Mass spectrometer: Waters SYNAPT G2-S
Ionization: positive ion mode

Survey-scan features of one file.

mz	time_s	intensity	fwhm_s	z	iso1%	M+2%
278.952	1122	4.4e2	28	-	-	-
209.172	1123	4.2e2	11	-	-	-
710.128	1123	2.3e2	9	-	-	-
570.452	1123	2.1e2	7	-	-	-
112.112	1124	4.3e2	16	-	-	-
408.360	1124	3.5e2	50	-	-	-
429.086	1124	3.0e2	28	-	-	-
409.180	1124	2.4e2	19	-	-	-
615.449	1124	2.1e2	23	-	-	-
360.957	1125	4.2e2	18	-	-	-
516.544	1125	4.0e2	11	-	-	-
171.149	1125	3.2e2	7	-	-	-
786.224	1125	2.8e2	16	-	-	-
418.241	1125	2.6e2	32	-	-	-
342.014	1125	2.0e2	31	-	-	-
436.943	1126	3.7e2	9	-	-	-
348.325	1126	3.5e2	22	-	-	-
453.207	1126	2.7e2	11	-	-	-
221.084	1126	2.6e2	19	-	-	-
709.114	1126	2.2e2	11	-	-	-
504.106	1126	2.2e2	41	-	-	-
187.126	1126	2.0e2	33	-	-	-
361.042	1126	1.9e2	10	-	-	-
269.020	1126	1.8e2	12	-	-	-
500.480	1127	3.2e2	7	-	-	-
282.048	1127	2.7e2	17	-	-	-
788.223	1127	2.2e2	9	-	-	-
233.077	1127	2.0e2	10	-	-	-
157.974	1128	2.8e2	14	-	-	-
615.176	1128	2.3e2	36	-	-	-
360.337	1128	2.0e2	14	-	-	-
460.477	1129	5.0e2	17	-	-	-
363.372	1129	3.9e2	16	-	-	-
436.938	1129	3.8e2	7	-	-	-
281.090	1129	2.2e2	17	-	-	-
727.222	1129	2.0e2	51	-	-	-
392.905	1130	3.0e2	44	-	-	-
423.473	1130	2.1e2	8	-	-	-
452.922	1130	2.0e2	6	-	-	-
400.983	1130	2.0e2	16	-	-	-
